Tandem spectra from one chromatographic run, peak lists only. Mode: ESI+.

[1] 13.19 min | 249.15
136.9696 = 35, 189.0940 = 92, 192.9629 = 64, 203.1207 = 121, 205.1536 = 35, 205.9989 = 42, 212.9978 = 45, 221.1045 = 92, 231.0258 = 1000, 231.9867 = 45

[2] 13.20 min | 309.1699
245.2872 = 40, 247.1157 = 41, 249.0365 = 65, 263.0552 = 127, 264.1021 = 45, 265.0852 = 47, 273.0766 = 174, 291.1064 = 1000, 291.9667 = 101, 309.1723 = 81

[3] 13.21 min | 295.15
231.1404 = 64, 235.0305 = 81, 249.1198 = 171, 253.1487 = 58, 259.1061 = 202, 263.1838 = 60, 265.0111 = 50, 267.0739 = 87, 277.0443 = 1000, 278.1710 = 68

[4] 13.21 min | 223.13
145.1547 = 48, 151.0109 = 62, 163.1391 = 102, 165.0212 = 47, 177.0539 = 178, 181.0991 = 110, 182.0807 = 42, 186.9715 = 56, 195.0251 = 62, 204.9666 = 1000

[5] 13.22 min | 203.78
125.9218 = 321, 158.9827 = 196, 161.0849 = 195, 167.8964 = 219, 171.9887 = 165, 175.1087 = 237, 176.1681 = 166, 184.9957 = 722, 185.9938 = 1000, 187.0504 = 216

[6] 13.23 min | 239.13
161.0395 = 73, 164.9040 = 131, 179.1556 = 189, 182.0242 = 130, 193.0430 = 109, 197.0327 = 94, 203.1136 = 97, 207.0202 = 90, 211.0433 = 124, 221.0148 = 1000

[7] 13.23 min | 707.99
579.7440 = 81, 646.2168 = 78, 663.3320 = 167, 664.1773 = 113, 671.2902 = 298, 672.1757 = 245, 675.2896 = 70, 687.3818 = 87, 689.2277 = 905, 690.1146 = 1000

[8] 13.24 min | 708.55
646.2845 = 170, 654.0640 = 273, 664.2685 = 299, 672.0816 = 187, 672.6209 = 153, 673.1548 = 163, 690.0661 = 1000, 690.6169 = 633, 691.1886 = 382, 698.8618 = 181

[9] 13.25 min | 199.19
96.9945 = 99, 124.9914 = 90, 139.0670 = 85, 152.9967 = 148, 157.0589 = 192, 157.9329 = 215, 167.0125 = 173, 171.1178 = 221, 181.0232 = 1000, 182.0229 = 94

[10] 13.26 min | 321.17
248.9655 = 33, 257.0189 = 55, 261.0067 = 62, 275.0491 = 124, 276.1789 = 44, 277.1247 = 40, 279.1787 = 38, 285.1480 = 170, 303.0855 = 1000, 303.9846 = 42

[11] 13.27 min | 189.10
116.9675 = 175, 133.1308 = 102, 143.0483 = 142, 144.9427 = 327, 147.0527 = 300, 147.8136 = 168, 160.9651 = 1000, 170.9764 = 966, 172.1420 = 123, 174.0703 = 140

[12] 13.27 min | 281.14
217.0443 = 59, 221.1163 = 95, 223.0794 = 43, 235.0076 = 181, 237.1639 = 73, 239.0753 = 47, 245.1142 = 148, 253.0992 = 46, 263.1002 = 1000, 264.1286 = 110

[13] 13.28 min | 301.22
138.0143 = 52, 174.0592 = 61, 174.9359 = 26, 214.1547 = 28, 240.2199 = 1000, 241.1329 = 575, 255.0185 = 52, 259.0013 = 80, 265.1646 = 24, 283.1118 = 281

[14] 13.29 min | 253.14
106.9703 = 253, 124.9955 = 123, 193.1002 = 60, 195.1080 = 84, 197.0919 = 60, 207.0963 = 147, 209.0371 = 48, 210.8485 = 57, 217.0152 = 139, 235.0682 = 1000

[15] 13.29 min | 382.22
301.0656 = 77, 319.0337 = 84, 336.2412 = 100, 337.1768 = 245, 338.0373 = 45, 346.2901 = 71, 347.1511 = 84, 354.1426 = 55, 364.1209 = 1000, 365.0465 = 634

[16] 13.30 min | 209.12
121.0681 = 68, 149.0161 = 87, 153.0157 = 131, 162.9978 = 201, 165.0188 = 57, 166.9365 = 137, 181.0551 = 177, 191.0203 = 1000, 191.8669 = 39, 209.1206 = 249

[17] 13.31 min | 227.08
73.9433 = 57, 91.0155 = 138, 134.8981 = 282, 153.9833 = 281, 154.9128 = 1000, 181.0051 = 92, 191.0699 = 65, 199.1140 = 144, 199.9987 = 722, 209.0362 = 616

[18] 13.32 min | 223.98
159.1986 = 230, 163.1359 = 262, 164.9978 = 173, 177.0024 = 376, 178.0341 = 148, 180.9520 = 136, 182.8886 = 123, 195.2162 = 138, 205.0286 = 1000, 206.0518 = 686

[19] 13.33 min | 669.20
604.3948 = 107, 607.2794 = 115, 625.2838 = 113, 633.1261 = 184, 633.9346 = 130, 637.4239 = 105, 650.0872 = 288, 651.0059 = 1000, 651.7143 = 224, 660.2747 = 148

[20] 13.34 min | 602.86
540.1478 = 75, 542.3029 = 76, 548.3550 = 78, 549.2603 = 94, 558.3541 = 112, 559.2194 = 198, 566.1880 = 159, 567.1924 = 286, 584.0747 = 922, 585.1007 = 1000

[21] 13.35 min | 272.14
212.1114 = 117, 212.9876 = 80, 216.0606 = 76, 226.1163 = 220, 227.0161 = 760, 230.1982 = 160, 237.0957 = 99, 243.9410 = 98, 253.9786 = 1000, 255.1526 = 275

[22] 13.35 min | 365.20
289.1514 = 49, 301.1339 = 69, 303.1013 = 62, 318.9538 = 131, 320.1262 = 88, 321.1000 = 58, 329.1918 = 190, 346.1910 = 167, 347.0956 = 1000, 348.0239 = 207

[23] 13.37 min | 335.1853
247.1619 = 33, 255.0185 = 30, 271.0359 = 43, 275.1983 = 45, 289.0826 = 171, 291.1835 = 37, 299.0646 = 135, 307.0531 = 28, 317.0569 = 1000, 318.0172 = 58

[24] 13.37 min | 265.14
191.0421 = 39, 201.0920 = 47, 203.0877 = 36, 205.0143 = 83, 219.0450 = 190, 223.0926 = 48, 229.1100 = 131, 237.0457 = 105, 247.0798 = 1000, 248.1126 = 41

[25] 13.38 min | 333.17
259.0396 = 34, 269.1511 = 74, 271.1810 = 33, 273.0395 = 45, 287.0926 = 150, 289.1897 = 92, 297.0255 = 141, 305.0142 = 43, 315.1356 = 1000, 315.9303 = 73

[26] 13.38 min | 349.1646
267.2014 = 49, 285.1222 = 53, 289.0277 = 55, 302.9921 = 156, 305.0011 = 70, 313.1082 = 164, 321.1612 = 55, 330.1895 = 107, 331.1104 = 1000, 332.0788 = 48

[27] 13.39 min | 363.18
299.1773 = 76, 301.3012 = 52, 303.2142 = 66, 317.1128 = 144, 318.3097 = 58, 327.1095 = 181, 335.2179 = 56, 344.2227 = 93, 345.1198 = 1000, 346.0958 = 145

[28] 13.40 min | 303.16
239.0960 = 55, 243.0572 = 94, 257.2017 = 203, 258.1887 = 68, 261.0876 = 78, 267.0243 = 62, 275.0022 = 107, 284.1309 = 50, 285.0538 = 1000, 286.1394 = 67

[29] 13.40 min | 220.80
160.9934 = 188, 175.0219 = 149, 176.9732 = 77, 178.0504 = 85, 178.9753 = 156, 192.0294 = 93, 193.0444 = 98, 201.9637 = 463, 203.0311 = 1000, 204.0508 = 84

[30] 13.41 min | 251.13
177.0184 = 43, 187.0522 = 47, 191.0219 = 114, 205.0008 = 277, 208.9816 = 56, 215.0848 = 70, 223.0731 = 80, 232.1540 = 40, 233.0793 = 1000, 234.1157 = 70

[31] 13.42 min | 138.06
67.0608 = 58, 94.9309 = 117, 95.9506 = 1000, 96.8832 = 414, 111.1355 = 173, 117.1447 = 120, 119.8650 = 520, 120.9161 = 61, 129.0217 = 91

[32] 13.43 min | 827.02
626.2999 = 106, 724.1022 = 90, 755.2621 = 103, 759.5134 = 106, 782.2960 = 234, 783.0561 = 254, 790.3610 = 287, 808.1494 = 583, 809.0341 = 1000, 812.5623 = 94

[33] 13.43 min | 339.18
275.1487 = 62, 277.2263 = 28, 279.1396 = 91, 293.0609 = 113, 293.7910 = 54, 295.1944 = 86, 303.1181 = 163, 320.1176 = 30, 321.0443 = 1000, 321.9713 = 99

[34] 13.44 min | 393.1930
285.0425 = 35, 321.1935 = 62, 331.1157 = 67, 347.1711 = 176, 348.1251 = 37, 349.1244 = 73, 357.1331 = 218, 365.0943 = 105, 375.0794 = 1000, 376.1933 = 181

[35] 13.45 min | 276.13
204.0761 = 772, 205.0964 = 46, 218.0867 = 157, 230.1184 = 92, 232.0906 = 78, 233.1490 = 1000, 234.1061 = 105, 248.0189 = 75, 258.0995 = 491, 259.1118 = 70

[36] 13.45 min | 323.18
235.1159 = 46, 259.1757 = 77, 263.1059 = 59, 277.0839 = 127, 278.1794 = 49, 286.9803 = 199, 293.2217 = 34, 295.1909 = 40, 305.0654 = 1000, 305.9188 = 65

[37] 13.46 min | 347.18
265.0891 = 38, 283.1696 = 55, 301.1549 = 116, 302.0895 = 52, 303.2110 = 64, 311.0723 = 125, 319.0200 = 45, 328.2119 = 50, 329.0867 = 1000, 330.0854 = 84

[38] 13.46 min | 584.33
217.1347 = 155, 323.1647 = 176, 433.1920 = 411, 477.2886 = 178, 539.1592 = 333, 540.2388 = 155, 548.1790 = 165, 548.9890 = 207, 566.1936 = 1000, 567.0648 = 342

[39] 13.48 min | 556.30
433.3030 = 51, 493.3263 = 47, 502.9968 = 62, 512.1267 = 94, 520.0100 = 104, 521.1295 = 214, 537.2551 = 52, 538.2492 = 710, 539.1443 = 1000, 546.7440 = 94

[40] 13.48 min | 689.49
583.4090 = 51, 619.7798 = 52, 641.4882 = 70, 643.1561 = 59, 645.1854 = 166, 647.9879 = 90, 653.2891 = 356, 654.3525 = 57, 671.2008 = 1000, 672.1270 = 307

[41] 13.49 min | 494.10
431.1679 = 100, 448.1803 = 146, 448.9267 = 179, 450.0413 = 97, 458.2177 = 84, 458.9221 = 195, 475.2894 = 437, 476.1791 = 1000, 477.2383 = 299, 485.0682 = 74

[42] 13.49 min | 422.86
359.1451 = 55, 361.2170 = 44, 376.1183 = 52, 377.2188 = 198, 378.0624 = 92, 386.2522 = 75, 387.0648 = 152, 404.0761 = 706, 405.0108 = 1000, 406.1076 = 53

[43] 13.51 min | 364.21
110.9970 = 178, 161.0238 = 99, 202.0254 = 99, 233.0456 = 1000, 318.2090 = 158, 319.1459 = 102, 328.1429 = 116, 345.1072 = 101, 346.0774 = 779, 347.1146 = 235

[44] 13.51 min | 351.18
287.0946 = 53, 291.0924 = 53, 305.1101 = 127, 306.1638 = 70, 307.1027 = 50, 315.0483 = 145, 323.1372 = 56, 332.1364 = 44, 333.0668 = 1000, 334.0570 = 108

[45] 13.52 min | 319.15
130.9894 = 43, 255.1306 = 89, 259.2390 = 52, 263.1070 = 77, 273.0960 = 141, 277.0900 = 51, 283.0341 = 173, 291.0833 = 86, 301.0840 = 1000, 302.0290 = 64

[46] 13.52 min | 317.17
243.1410 = 47, 253.1845 = 77, 261.1140 = 49, 271.1688 = 137, 273.0661 = 55, 275.1097 = 34, 281.0679 = 99, 289.1604 = 131, 299.0889 = 1000, 300.2064 = 38

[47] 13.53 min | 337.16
273.0680 = 47, 277.0003 = 39, 289.1858 = 30, 291.1847 = 148, 292.9526 = 44, 301.1138 = 139, 305.1894 = 39, 309.2191 = 46, 319.0967 = 1000, 320.0175 = 114

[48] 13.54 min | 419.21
355.0806 = 76, 357.0939 = 43, 373.1352 = 148, 374.0159 = 47, 375.1360 = 132, 383.1417 = 234, 387.0916 = 44, 391.1872 = 44, 401.0470 = 1000, 402.2692 = 182

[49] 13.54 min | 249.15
175.0914 = 49, 185.0900 = 70, 189.1899 = 120, 191.0151 = 63, 203.0542 = 249, 205.0949 = 82, 207.1646 = 121, 212.9899 = 103, 221.0679 = 110, 231.0309 = 1000

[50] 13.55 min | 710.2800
632.2122 = 56, 648.0024 = 87, 664.1164 = 77, 667.2184 = 56, 674.1795 = 138, 675.0507 = 54, 691.3707 = 91, 692.1938 = 1000, 693.1161 = 256, 701.8660 = 64

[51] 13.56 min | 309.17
97.9721 = 79, 115.8910 = 215, 184.0668 = 260, 222.2038 = 63, 247.2041 = 112, 263.0720 = 196, 267.0004 = 78, 273.0998 = 160, 290.2485 = 109, 291.0580 = 1000

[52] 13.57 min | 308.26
97.9830 = 233, 115.9855 = 496, 184.0997 = 642, 248.0262 = 107, 262.1118 = 226, 263.0381 = 412, 265.0165 = 138, 266.0858 = 130, 290.0703 = 1000, 291.0888 = 599

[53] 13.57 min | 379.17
315.1983 = 87, 317.1018 = 49, 325.1703 = 58, 333.0217 = 142, 334.1922 = 52, 335.0643 = 56, 343.2034 = 207, 351.2018 = 62, 361.1572 = 1000, 362.0447 = 122

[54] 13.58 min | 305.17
231.0724 = 52, 242.9268 = 50, 245.0497 = 78, 259.1091 = 156, 261.1047 = 97, 263.2184 = 67, 269.0769 = 166, 286.3340 = 50, 287.0758 = 1000, 288.0315 = 74

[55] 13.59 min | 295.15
231.1568 = 35, 235.1294 = 67, 248.9281 = 110, 250.0267 = 54, 251.1439 = 55, 259.0787 = 152, 267.0243 = 57, 276.2475 = 50, 277.0742 = 1000, 277.9962 = 56

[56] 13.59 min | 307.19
243.0524 = 46, 247.1260 = 64, 261.1600 = 116, 262.0812 = 64, 271.1315 = 124, 275.0230 = 48, 279.0304 = 66, 288.1277 = 55, 289.0075 = 1000, 290.1540 = 109

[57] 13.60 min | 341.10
243.0852 = 183, 260.9587 = 340, 281.0627 = 98, 295.0864 = 121, 296.2392 = 82, 297.1972 = 128, 304.9745 = 88, 313.1898 = 96, 323.0849 = 1000, 324.0593 = 113

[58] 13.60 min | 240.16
178.1810 = 60, 180.0811 = 47, 194.1039 = 260, 195.0014 = 72, 196.0813 = 117, 204.1704 = 104, 208.0685 = 46, 212.0101 = 143, 222.0751 = 1000, 223.0330 = 128

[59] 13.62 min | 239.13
137.0282 = 101, 153.1026 = 118, 163.1283 = 34, 179.0060 = 105, 193.0011 = 89, 197.0011 = 225, 203.0852 = 65, 211.0353 = 72, 221.0280 = 1000, 221.9226 = 39

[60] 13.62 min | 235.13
160.9771 = 46, 164.9966 = 40, 175.0653 = 122, 178.9926 = 317, 189.0862 = 144, 191.0472 = 56, 192.9582 = 76, 199.1069 = 45, 207.1535 = 92, 217.0706 = 1000

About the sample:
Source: Spheciospongia vesparium
Mass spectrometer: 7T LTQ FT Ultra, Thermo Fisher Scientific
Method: reverse phase LC, positive ESI, FT-ICR
Material: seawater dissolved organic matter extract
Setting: near-shore hard bottom reef
Treatment: inhalant reef water
Dataset: MetaboLights MTBLS281 - GNPS Sponge exhalent seawater contains a unique chemical profile of dissolved organic matter
Tags: Coral reef sea water
Repository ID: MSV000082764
